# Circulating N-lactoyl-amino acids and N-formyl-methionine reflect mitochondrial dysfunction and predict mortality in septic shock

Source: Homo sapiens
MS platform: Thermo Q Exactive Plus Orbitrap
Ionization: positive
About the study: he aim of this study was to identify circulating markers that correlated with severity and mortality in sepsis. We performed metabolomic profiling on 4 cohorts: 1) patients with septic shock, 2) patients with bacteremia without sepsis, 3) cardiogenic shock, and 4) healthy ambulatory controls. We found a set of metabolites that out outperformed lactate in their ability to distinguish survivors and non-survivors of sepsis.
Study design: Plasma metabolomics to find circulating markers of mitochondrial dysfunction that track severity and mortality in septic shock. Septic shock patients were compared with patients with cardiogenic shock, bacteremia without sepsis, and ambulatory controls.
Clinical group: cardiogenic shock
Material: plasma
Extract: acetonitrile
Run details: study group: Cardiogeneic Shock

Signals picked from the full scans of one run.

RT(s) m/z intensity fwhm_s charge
84 123.079 3.4e8 5 -
84 82.053 1.7e8 4 -
84 81.045 1.3e7 4 -
84 124.076 3.8e6 4 -
84 139.074 3.6e6 5 -
84 137.095 1.8e6 5 -
88 80.049 1.3e6 6 -
88 81.070 1.1e6 4 -
89 834.599 6.2e6 6 1
89 832.583 3.2e6 6 1
89 792.589 2.7e6 6 1
89 149.117 1.4e6 6 1
89 820.619 1.4e6 6 1
89 818.604 1.1e6 5 1
89 86.949 9.5e5 9 -
89 830.568 8.7e5 5 1
90 782.569 1.4e8 7 1
90 810.599 4.7e7 7 1
90 806.568 3.5e7 7 1
90 808.583 3.4e7 7 1
90 794.604 9.9e6 7 1
90 768.589 7.7e6 7 1
90 766.573 5.8e6 7 1
90 87.062 4.1e6 7 -
90 836.614 3.7e6 7 1
90 796.583 2.1e6 7 1
90 89.617 1.9e6 5 -
90 89.841 1.6e6 6 -
90 90.176 1.2e6 5 -
90 822.635 9.6e5 7 1
90 89.728 8.6e5 5 -
92 784.583 7.5e7 7 1
92 780.553 9.0e6 7 1
92 742.573 2.1e6 7 1
92 87.286 1.5e6 6 -
92 87.509 1.0e6 5 1
92 84.619 9.3e5 4 -
92 125.000 9.2e5 11 -
92 137.071 8.7e5 13 1
93 786.599 4.8e7 9 1
93 756.553 7.0e6 7 1
93 86.950 5.8e6 6 -
93 87.174 3.3e6 6 -
93 772.584 2.9e6 9 1
93 184.073 2.8e6 18 -
93 87.398 2.3e6 9 -
93 744.589 1.5e6 9 1
93 162.091 1.3e6 6 -
93 768.552 1.3e6 8 1
93 120.081 9.0e5 6 -
93 770.566 8.7e5 6 1
94 758.569 2.3e8 7 1
94 760.583 8.5e7 8 1
94 237.102 4.6e7 7 1
94 255.112 3.5e7 7 1
94 84.284 1.4e7 6 -
94 84.395 6.3e6 7 -
94 732.553 6.1e6 7 1
94 294.160 3.7e6 6 1
94 194.096 3.5e6 7 1
94 84.507 3.3e6 7 1
94 509.218 2.4e6 5 1
94 84.282 2.3e6 4 -
94 744.553 1.9e6 8 1
94 84.619 1.6e6 6 -
94 730.537 1.2e6 7 1
94 746.567 1.2e6 8 1
94 740.522 9.9e5 7 1
95 185.082 1.1e7 6 1
95 313.165 2.9e6 8 1
95 746.604 1.2e6 8 1
96 734.567 2.4e6 8 1
96 195.087 1.9e6 5 -
96 360.362 1.5e6 5 1
96 80.049 1.2e6 15 1
96 758.626 9.8e5 11 1
97 703.574 1.5e7 6 1
97 230.248 1.3e7 6 1
97 701.558 1.1e7 6 1
97 403.360 1.1e7 6 1
97 304.299 7.8e6 5 1
97 426.357 7.1e6 5 1
97 114.091 5.6e6 7 1
97 400.342 4.1e6 6 1
97 424.341 4.0e6 5 1
97 332.331 3.8e6 5 1
97 144.048 3.5e6 5 -
97 729.589 3.0e6 6 1
97 675.543 2.7e6 6 1
97 811.665 2.0e6 7 1
97 358.243 1.9e6 7 -
97 402.269 1.5e6 6 1
97 314.217 1.3e6 6 1
97 428.374 1.3e6 5 1
97 774.563 1.3e6 5 1
97 689.558 1.2e6 6 1
97 398.326 1.1e6 5 1
97 731.604 1.0e6 5 1
97 446.295 8.9e5 5 1
99 325.171 1.5e7 6 1
99 200.237 2.0e6 5 1
99 212.082 1.0e6 6 1
99 785.649 9.4e5 6 1
100 381.367 1.3e7 5 1
100 209.103 3.9e6 6 1
100 271.107 1.8e6 6 1
100 253.097 1.7e6 6 1
100 265.129 1.2e6 7 1
101 480.344 3.2e6 5 1
101 370.295 2.4e6 5 1
101 299.139 2.2e6 5 1
101 583.254 2.0e6 5 1
101 158.117 1.6e6 13 -
101 570.355 1.1e6 6 1
101 550.386 8.7e5 6 1
102 524.371 5.1e7 6 1
102 544.339 2.3e7 6 1
102 546.355 6.7e6 6 1
102 568.339 2.4e6 6 1
102 368.279 1.0e6 5 1
103 522.355 5.1e7 7 1
103 510.355 3.7e6 6 1
103 343.295 1.1e6 5 1
105 496.339 2.6e8 6 1
105 520.339 7.8e7 6 1
105 526.292 1.9e6 6 1
105 508.375 1.5e6 6 1
105 542.322 1.4e6 7 1
106 502.292 5.2e6 6 1
106 991.671 3.1e6 6 1
106 554.392 1.5e6 7 1
106 416.315 1.2e6 6 1
106 342.263 9.3e5 7 1
107 494.323 6.3e6 7 1
107 482.324 3.1e6 7 1
107 482.360 1.9e6 7 1
107 480.308 1.9e6 7 1
108 426.357 1.3e6 6 -
109 325.171 5.1e6 7 -
109 478.292 3.8e6 7 1
109 313.096 2.7e6 22 1
109 403.360 2.5e6 7 1
109 701.558 2.0e6 7 1
109 454.292 1.5e6 7 1
109 424.342 9.4e5 7 1
110 468.308 1.6e6 7 1
110 400.342 9.8e5 7 1
112 297.101 1.4e7 11 1
112 100.076 4.1e6 8 1
112 381.367 4.0e6 10 1
112 181.072 1.2e6 12 1
117 123.055 2.8e6 10 1
117 311.155 1.7e6 18 1
125 185.128 2.8e6 12 1
125 226.180 1.2e6 21 1
125 244.190 9.9e5 21 1
126 203.092 7.9e6 11 1
130 249.134 7.9e6 14 1
135 153.066 1.1e7 14 1
136 522.355 1.8e7 25 1
136 524.371 1.4e7 27 -
136 546.355 2.2e6 27 -
137 496.339 9.6e7 24 1
137 520.339 2.8e7 24 1
137 494.323 2.7e6 24 1
137 502.292 2.2e6 25 1
137 316.248 1.3e6 29 -
137 510.355 1.2e6 24 1
138 267.145 6.2e6 16 1
138 225.098 2.6e6 15 1
138 542.322 1.2e6 17 1
138 283.122 1.0e6 21 1
139 554.392 1.8e6 11 1
139 482.324 1.4e6 22 1
139 991.671 1.1e6 11 1
139 519.325 1.1e6 16 -
143 518.321 3.7e6 16 -
146 468.308 9.8e5 23 -
147 219.087 2.7e6 10 1
147 478.292 2.0e6 23 1
147 231.087 1.5e6 9 1
147 314.232 1.3e6 25 -
147 454.292 9.2e5 27 1
160 181.108 1.6e6 11 1
164 167.093 4.2e7 14 1
166 512.334 1.1e6 25 1
168 291.235 1.1e7 20 1
169 288.217 9.8e5 19 1
178 230.096 8.7e6 11 1
180 197.103 8.9e5 15 1
186 269.126 1.3e6 7 1
187 159.028 7.6e6 6 1
187 305.197 1.7e6 10 1
187 175.001 1.3e6 7 1
187 295.066 1.3e6 6 1
190 137.046 5.1e7 7 1
191 247.144 6.6e7 10 1
191 188.070 9.6e6 10 1
191 286.201 2.5e6 13 1
192 250.104 9.0e6 7 1
